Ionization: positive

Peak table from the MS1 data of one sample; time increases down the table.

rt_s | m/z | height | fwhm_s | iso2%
917 | 487.358 | 6.5e1 | 3 | -
917 | 770.451 | 5.5e1 | 7 | -
917 | 114.017 | 3.9e1 | 39 | -
917 | 702.675 | 3.7e1 | 6 | -
917 | 565.530 | 1.1e2 | 4 | -
917 | 644.463 | 3.9e1 | 11 | -
918 | 559.493 | 8.7e1 | 10 | -
918 | 488.406 | 8.1e1 | 4 | -
918 | 658.604 | 6.9e1 | 5 | -
918 | 443.332 | 5.3e1 | 6 | -
918 | 569.463 | 4.3e1 | 5 | -
918 | 444.344 | 4.1e1 | 4 | -
918 | 817.421 | 4.1e1 | 5 | -
918 | 113.017 | 1.2e2 | 45 | -
918 | 761.460 | 1.0e2 | 5 | -
918 | 624.607 | 8.2e1 | 4 | -
918 | 589.235 | 6.8e1 | 9 | -
918 | 783.441 | 6.5e1 | 5 | -
918 | 286.906 | 5.6e1 | 17 | -
918 | 672.630 | 5.2e1 | 11 | -
918 | 743.458 | 4.4e1 | 4 | -
918 | 441.413 | 3.9e1 | 4 | -
918 | 302.897 | 3.7e1 | 8 | -
918 | 113.969 | 3.7e1 | 5 | -
919 | 140.997 | 1.4e2 | 63 | -
919 | 542.444 | 1.4e2 | 8 | -
919 | 243.884 | 1.4e2 | 40 | -
919 | 186.982 | 1.4e2 | 29 | -
919 | 484.375 | 1.3e2 | 9 | -
919 | 438.388 | 1.3e2 | 22 | -
919 | 112.519 | 1.3e2 | 46 | -
919 | 526.421 | 1.2e2 | 6 | -
919 | 658.497 | 1.1e2 | 19 | -
919 | 100.013 | 8.6e1 | 29 | -
919 | 601.530 | 6.5e1 | 8 | -
919 | 779.501 | 5.8e1 | 7 | -
919 | 968.571 | 5.3e1 | 6 | -
919 | 428.413 | 5.1e1 | 5 | -
919 | 156.993 | 4.9e1 | 33 | -
919 | 678.232 | 4.3e1 | 11 | -
919 | 685.609 | 3.7e1 | 6 | -
919 | 544.471 | 1.3e2 | 22 | -
919 | 619.580 | 7.2e1 | 7 | -
919 | 621.594 | 7.0e1 | 5 | -
919 | 779.490 | 6.0e1 | 8 | -
919 | 451.390 | 5.8e1 | 3 | -
919 | 447.354 | 5.4e1 | 5 | -
919 | 471.467 | 4.9e1 | 4 | -
919 | 158.965 | 4.8e1 | 5 | -
919 | 619.424 | 4.7e1 | 5 | -
919 | 291.253 | 3.9e1 | 8 | -
919 | 409.194 | 3.6e1 | 5 | -
920 | 469.447 | 9.8e1 | 11 | -
920 | 422.363 | 8.4e1 | 16 | -
920 | 512.397 | 8.4e1 | 16 | -
920 | 517.444 | 8.0e1 | 4 | -
920 | 635.605 | 5.8e1 | 5 | -
920 | 513.409 | 5.5e1 | 15 | -
920 | 802.450 | 5.3e1 | 5 | -
920 | 409.348 | 4.8e1 | 6 | -
920 | 596.497 | 4.5e1 | 9 | -
920 | 117.963 | 4.0e1 | 24 | -
920 | 704.514 | 3.9e1 | 6 | -
920 | 502.430 | 1.1e2 | 10 | -
920 | 563.522 | 1.0e2 | 19 | -
920 | 371.098 | 8.8e1 | 9 | -
920 | 592.262 | 8.1e1 | 7 | -
920 | 503.427 | 7.4e1 | 5 | -
920 | 442.428 | 7.0e1 | 5 | -
920 | 448.374 | 6.4e1 | 5 | -
920 | 489.341 | 5.0e1 | 7 | -
921 | 584.484 | 1.5e2 | 9 | -
921 | 620.595 | 1.3e2 | 15 | -
921 | 554.548 | 1.3e2 | 11 | -
921 | 616.569 | 1.1e2 | 2 | -
921 | 410.347 | 1.0e2 | 10 | -
921 | 650.636 | 8.0e1 | 19 | -
921 | 589.539 | 7.5e1 | 6 | -
921 | 555.559 | 6.0e1 | 10 | -
921 | 437.373 | 5.3e1 | 10 | -
921 | 645.591 | 4.7e1 | 5 | -
921 | 458.463 | 4.1e1 | 6 | -
921 | 398.358 | 3.5e1 | 5 | -
921 | 481.447 | 1.2e2 | 15 | -
921 | 632.596 | 1.2e2 | 15 | -
921 | 424.367 | 1.1e2 | 20 | -
921 | 595.268 | 7.5e1 | 9 | -
921 | 698.605 | 5.8e1 | 5 | -
921 | 411.356 | 5.6e1 | 16 | -
921 | 486.395 | 5.1e1 | 6 | -
921 | 453.781 | 5.1e1 | 13 | -
921 | 457.336 | 4.4e1 | 6 | -
921 | 554.162 | 4.1e1 | 7 | -
921 | 457.446 | 4.1e1 | 6 | -
921 | 659.620 | 3.9e1 | 10 | -
921 | 367.311 | 3.7e1 | 10 | -
922 | 484.371 | 1.2e2 | 4 | -
922 | 598.506 | 1.1e2 | 7 | -
922 | 498.393 | 1.0e2 | 7 | -
922 | 436.375 | 9.0e1 | 10 | -
922 | 529.422 | 8.5e1 | 4 | -
922 | 366.316 | 6.6e1 | 8 | -
922 | 487.371 | 5.8e1 | 5 | -
922 | 357.262 | 5.2e1 | 22 | -
922 | 790.563 | 5.1e1 | 7 | -
922 | 414.398 | 4.0e1 | 6 | -
922 | 553.536 | 9.6e1 | 13 | -
922 | 629.453 | 5.0e1 | 6 | -
923 | 539.518 | 1.2e2 | 17 | -
923 | 575.514 | 1.1e2 | 13 | -
923 | 583.442 | 8.1e1 | 5 | -
923 | 678.669 | 5.5e1 | 5 | -
923 | 661.623 | 5.4e1 | 11 | -
923 | 688.653 | 4.8e1 | 7 | -
923 | 817.480 | 4.7e1 | 6 | -
923 | 241.886 | 4.2e1 | 17 | -
923 | 256.913 | 4.0e1 | 8 | -
923 | 393.316 | 3.6e1 | 8 | -
923 | 521.478 | 1.5e2 | 16 | -
923 | 1000.586 | 9.3e1 | 9 | -
923 | 824.529 | 8.1e1 | 9 | -
923 | 499.503 | 7.2e1 | 4 | -
923 | 676.654 | 6.8e1 | 8 | -
923 | 245.880 | 5.8e1 | 7 | -
923 | 379.301 | 5.6e1 | 10 | -
923 | 494.802 | 5.5e1 | 25 | -
923 | 357.268 | 4.9e1 | 5 | -
923 | 472.475 | 4.9e1 | 9 | -
924 | 470.461 | 1.5e2 | 57 | -
924 | 525.508 | 1.2e2 | 8 | -
924 | 223.988 | 1.2e2 | 43 | -
924 | 610.607 | 1.1e2 | 23 | -
924 | 567.549 | 9.0e1 | 9 | -
924 | 440.416 | 8.6e1 | 7 | -
924 | 637.625 | 7.2e1 | 16 | -
924 | 744.559 | 4.2e1 | 3 | -
924 | 579.544 | 1.0e2 | 3 | -
924 | 513.511 | 1.0e2 | 12 | -
924 | 456.443 | 1.0e2 | 13 | -
924 | 702.519 | 9.9e1 | 12 | -
924 | 609.597 | 7.3e1 | 12 | -
924 | 500.505 | 7.1e1 | 12 | -
924 | 141.958 | 6.9e1 | 11 | -
924 | 633.597 | 6.9e1 | 20 | -
924 | 514.427 | 6.9e1 | 12 | -
924 | 420.348 | 4.9e1 | 13 | -
924 | 760.567 | 4.5e1 | 8 | -
924 | 444.443 | 4.1e1 | 6 | -
924 | 338.335 | 4.1e1 | 9 | -
925 | 584.493 | 1.4e2 | 22 | -
925 | 634.614 | 1.2e2 | 4 | 97
925 | 647.611 | 6.3e1 | 11 | -
925 | 631.588 | 6.0e1 | 5 | -
925 | 1001.592 | 5.7e1 | 7 | -
925 | 698.616 | 5.6e1 | 4 | -
925 | 427.393 | 4.2e1 | 4 | -
925 | 158.964 | 3.8e1 | 6 | -
925 | 677.659 | 3.6e1 | 5 | -
925 | 517.434 | 7.8e1 | 9 | -
925 | 503.417 | 7.7e1 | 4 | -
925 | 366.310 | 6.9e1 | 6 | -
925 | 664.652 | 6.9e1 | 8 | -
925 | 690.658 | 6.1e1 | 6 | -
926 | 596.584 | 1.3e2 | 6 | -
926 | 461.375 | 5.5e1 | 19 | -
926 | 854.538 | 4.6e1 | 4 | -
926 | 692.676 | 4.5e1 | 5 | -
926 | 457.455 | 4.1e1 | 8 | -
926 | 687.643 | 3.6e1 | 4 | -
926 | 588.537 | 1.5e2 | 4 | -
926 | 551.523 | 1.5e2 | 7 | -
926 | 586.516 | 1.4e2 | 12 | -
926 | 563.521 | 1.4e2 | 5 | -
926 | 533.476 | 1.2e2 | 31 | -
926 | 644.592 | 1.0e2 | 7 | -
926 | 812.515 | 9.9e1 | 8 | -
926 | 575.525 | 9.8e1 | 3 | -
926 | 335.274 | 9.0e1 | 2 | -
926 | 746.541 | 7.7e1 | 11 | -
926 | 141.961 | 7.7e1 | 13 | -
926 | 473.367 | 5.7e1 | 8 | -
926 | 784.459 | 5.6e1 | 4 | -
926 | 149.027 | 4.6e1 | 17 | -
926 | 663.456 | 4.1e1 | 9 | -
926 | 627.547 | 3.9e1 | 12 | -
926 | 794.498 | 3.7e1 | 5 | -
927 | 556.453 | 1.3e2 | 3 | -
927 | 476.413 | 1.2e2 | 78 | -
927 | 469.443 | 1.0e2 | 12 | -
927 | 624.625 | 9.5e1 | 10 | -
927 | 559.486 | 9.3e1 | 5 | -
927 | 271.275 | 9.2e1 | 6 | -
927 | 676.645 | 8.0e1 | 5 | -
927 | 437.375 | 8.0e1 | 7 | -
927 | 447.362 | 5.4e1 | 7 | -
927 | 657.579 | 5.2e1 | 6 | -
927 | 761.475 | 4.8e1 | 4 | -
927 | 419.320 | 4.1e1 | 4 | -
927 | 452.412 | 1.4e2 | 5 | -
927 | 549.507 | 1.4e2 | 16 | -
927 | 440.348 | 1.2e2 | 5 | -
927 | 642.560 | 9.9e1 | 8 | -
927 | 502.430 | 9.0e1 | 3 | -
927 | 595.584 | 8.4e1 | 28 | -
927 | 488.406 | 8.1e1 | 12 | -
927 | 619.587 | 7.7e1 | 11 | -
927 | 485.478 | 7.5e1 | 21 | -
927 | 501.394 | 7.1e1 | 7 | -
927 | 474.397 | 6.9e1 | 6 | -
927 | 142.992 | 6.6e1 | 53 | -
927 | 455.431 | 6.3e1 | 5 | -
927 | 101.508 | 5.9e1 | 36 | -
927 | 790.560 | 5.6e1 | 3 | -
927 | 158.970 | 4.4e1 | 7 | -
927 | 377.316 | 4.1e1 | 4 | -
927 | 302.899 | 3.9e1 | 3 | -
928 | 438.382 | 1.2e2 | 5 | -
928 | 581.563 | 1.0e2 | 4 | -
928 | 678.246 | 4.4e1 | 9 | -
929 | 616.565 | 1.3e2 | 10 | -
929 | 607.586 | 9.0e1 | 11 | -
929 | 477.409 | 8.4e1 | 5 | -
929 | 500.406 | 7.1e1 | 8 | -
929 | 822.509 | 5.2e1 | 7 | -
929 | 555.440 | 4.7e1 | 5 | -
929 | 760.546 | 4.6e1 | 5 | -
929 | 412.378 | 4.6e1 | 6 | -
929 | 368.306 | 4.0e1 | 4 | -
929 | 497.477 | 1.4e2 | 20 | -
929 | 487.371 | 6.7e1 | 4 | -
929 | 707.463 | 3.6e1 | 5 | -
930 | 542.444 | 1.4e2 | 16 | -
930 | 531.449 | 1.0e2 | 8 | -
930 | 424.368 | 9.7e1 | 4 | -
930 | 702.513 | 9.7e1 | 4 | -
930 | 601.526 | 8.0e1 | 3 | -
930 | 658.604 | 7.9e1 | 4 | -
930 | 638.643 | 7.7e1 | 12 | -
930 | 668.600 | 6.9e1 | 4 | -
930 | 473.359 | 5.9e1 | 15 | -
930 | 569.559 | 5.5e1 | 6 | -
930 | 391.281 | 5.5e1 | 3 | -
930 | 712.618 | 4.7e1 | 3 | -
930 | 726.628 | 4.1e1 | 6 | -
930 | 483.459 | 1.3e2 | 33 | -
930 | 438.388 | 1.2e2 | 5 | -
930 | 636.627 | 1.2e2 | 4 | -
930 | 493.447 | 1.2e2 | 14 | -
930 | 445.319 | 1.1e2 | 10 | -
930 | 423.347 | 9.5e1 | 21 | -
930 | 513.504 | 9.2e1 | 11 | -
930 | 512.402 | 8.8e1 | 5 | -
930 | 670.583 | 8.0e1 | 4 | -
930 | 411.360 | 7.1e1 | 6 | -
930 | 421.346 | 6.5e1 | 19 | -
930 | 434.361 | 5.9e1 | 32 | -
930 | 457.333 | 4.7e1 | 4 | -
930 | 783.457 | 4.4e1 | 4 | -
930 | 619.416 | 4.2e1 | 3 | -
930 | 570.584 | 4.0e1 | 5 | -
931 | 616.557 | 1.5e2 | 10 | -
931 | 541.541 | 7.7e1 | 3 | -
931 | 453.412 | 7.4e1 | 4 | -
931 | 442.429 | 7.1e1 | 6 | -
931 | 585.499 | 6.5e1 | 4 | -
931 | 379.303 | 5.9e1 | 8 | -
931 | 641.545 | 5.6e1 | 4 | -
931 | 458.351 | 4.1e1 | 5 | -
931 | 702.671 | 3.6e1 | 4 | -
931 | 567.551 | 1.1e2 | 5 | -
931 | 672.624 | 7.2e1 | 6 | -
931 | 435.360 | 6.3e1 | 17 | -
931 | 629.570 | 5.9e1 | 9 | -
931 | 420.357 | 3.9e1 | 4 | -
932 | 646.606 | 1.2e2 | 31 | -
932 | 243.883 | 1.2e2 | 23 | -
932 | 573.499 | 1.1e2 | 3 | -
932 | 663.626 | 6.3e1 | 4 | -
932 | 428.413 | 5.3e1 | 8 | -
932 | 427.378 | 4.2e1 | 5 | -
932 | 724.652 | 4.1e1 | 5 | -
932 | 622.603 | 1.5e2 | 20 | -
932 | 557.452 | 9.5e1 | 4 | -
932 | 595.579 | 8.5e1 | 3 | -
932 | 637.626 | 7.9e1 | 4 | -
932 | 514.520 | 6.9e1 | 8 | -
932 | 600.441 | 6.3e1 | 3 | -
932 | 696.623 | 5.4e1 | 3 | -
932 | 471.354 | 4.0e1 | 6 | -
932 | 678.235 | 3.9e1 | 4 | -
933 | 495.463 | 1.5e2 | 38 | -
933 | 526.416 | 1.4e2 | 23 | -
933 | 424.362 | 1.3e2 | 7 | -
933 | 502.425 | 1.2e2 | 7 | -
933 | 624.612 | 1.2e2 | 5 | -
933 | 447.359 | 7.4e1 | 6 | -
933 | 682.608 | 5.6e1 | 5 | -
933 | 541.431 | 5.3e1 | 5 | -
933 | 700.654 | 4.5e1 | 7 | -
933 | 600.525 | 1.3e2 | 9 | -
933 | 519.458 | 1.2e2 | 40 | -
933 | 676.650 | 8.3e1 | 4 | -
933 | 366.315 | 7.2e1 | 5 | -
933 | 698.607 | 6.7e1 | 8 | -
933 | 528.536 | 6.3e1 | 10 | -
933 | 651.639 | 6.1e1 | 9 | -
933 | 286.908 | 5.3e1 | 9 | -
933 | 472.477 | 5.3e1 | 5 | -
933 | 790.570 | 4.6e1 | 6 | -
934 | 612.534 | 1.2e2 | 6 | -
934 | 626.554 | 9.3e1 | 8 | -
934 | 559.492 | 9.1e1 | 4 | -
934 | 436.376 | 8.5e1 | 12 | -
934 | 635.614 | 7.6e1 | 5 | -
934 | 517.440 | 7.5e1 | 5 | -
934 | 716.684 | 4.3e1 | 8 | -
934 | 457.450 | 3.9e1 | 6 | -
934 | 556.456 | 1.5e2 | 7 | -
934 | 660.615 | 9.9e1 | 3 | -
934 | 485.377 | 8.1e1 | 27 | -
934 | 585.490 | 6.1e1 | 4 | -
934 | 486.387 | 5.2e1 | 3 | -
934 | 672.503 | 5.2e1 | 4 | -
934 | 368.315 | 3.6e1 | 5 | -
935 | 553.542 | 1.3e2 | 5 | -
935 | 493.441 | 1.1e2 | 13 | -
935 | 545.469 | 9.9e1 | 5 | -
935 | 621.600 | 9.3e1 | 14 | -
935 | 638.628 | 9.2e1 | 4 | -
935 | 674.640 | 7.9e1 | 21 | -
935 | 474.390 | 7.2e1 | 4 | -
935 | 613.524 | 5.7e1 | 6 | -
935 | 412.373 | 5.4e1 | 7 | -
935 | 712.630 | 5.3e1 | 4 | -
935 | 302.900 | 3.9e1 | 8 | -
935 | 610.609 | 1.2e2 | 6 | -
935 | 571.468 | 9.7e1 | 6 | -
935 | 429.311 | 5.8e1 | 16 | -
935 | 513.400 | 5.2e1 | 2 | -
935 | 384.348 | 4.8e1 | 5 | -
936 | 573.493 | 1.2e2 | 6 | -
936 | 595.581 | 9.0e1 | 4 | -
936 | 487.379 | 8.9e1 | 12 | -
936 | 422.361 | 8.8e1 | 35 | -
936 | 649.631 | 7.4e1 | 11 | -
936 | 447.352 | 7.1e1 | 4 | -
936 | 443.335 | 5.9e1 | 3 | -
936 | 115.965 | 4.6e1 | 4 | -
936 | 622.612 | 1.4e2 | 3 | -
936 | 593.566 | 1.2e2 | 27 | -
936 | 488.411 | 8.9e1 | 7 | -
936 | 449.371 | 7.8e1 | 7 | -
936 | 451.393 | 7.3e1 | 3 | -
936 | 475.389 | 7.0e1 | 20 | -
936 | 425.366 | 6.0e1 | 8 | -
936 | 398.359 | 4.4e1 | 7 | -
936 | 377.304 | 3.9e1 | 4 | -
937 | 516.442 | 1.2e2 | 16 | -
937 | 642.567 | 9.4e1 | 7 | -
937 | 609.597 | 8.7e1 | 9 | -
937 | 440.419 | 7.8e1 | 8 | -
937 | 641.555 | 5.0e1 | 5 | -
937 | 420.346 | 5.0e1 | 8 | -
937 | 630.574 | 1.3e2 | 15 | -
937 | 656.581 | 1.2e2 | 4 | -
937 | 473.360 | 7.3e1 | 4 | -
937 | 665.648 | 6.0e1 | 8 | -
937 | 816.468 | 3.7e1 | 4 | -
938 | 502.430 | 1.1e2 | 4 | -
938 | 527.523 | 1.1e2 | 16 | -
938 | 554.439 | 7.8e1 | 21 | -
938 | 746.549 | 7.4e1 | 13 | -
938 | 597.587 | 7.0e1 | 8 | -
938 | 486.494 | 6.2e1 | 19 | -
938 | 583.469 | 5.5e1 | 8 | -
938 | 677.656 | 5.3e1 | 12 | -
938 | 659.623 | 4.8e1 | 4 | -
938 | 511.383 | 3.9e1 | 4 | -
938 | 593.561 | 1.4e2 | 4 | -
938 | 624.623 | 1.1e2 | 11 | -
938 | 702.524 | 9.9e1 | 15 | -
938 | 638.637 | 8.6e1 | 3 | -
938 | 644.474 | 5.6e1 | 4 | -
938 | 434.367 | 5.5e1 | 4 | -
938 | 457.343 | 4.8e1 | 10 | -
938 | 686.172 | 4.3e1 | 7 | -
938 | 458.361 | 3.9e1 | 4 | -
938 | 747.542 | 3.8e1 | 7 | -
938 | 367.302 | 3.6e1 | 4 | -
939 | 575.518 | 1.3e2 | 12 | -
939 | 567.551 | 1.3e2 | 5 | -
939 | 505.443 | 1.1e2 | 23 | -
939 | 613.537 | 8.1e1 | 5 | -
939 | 640.557 | 7.1e1 | 4 | -
939 | 486.394 | 5.8e1 | 2 | -
939 | 516.437 | 1.5e2 | 6 | -
939 | 438.390 | 1.4e2 | 6 | -
939 | 366.315 | 7.6e1 | 7 | -
939 | 624.535 | 7.3e1 | 3 | -
939 | 668.591 | 7.1e1 | 5 | -
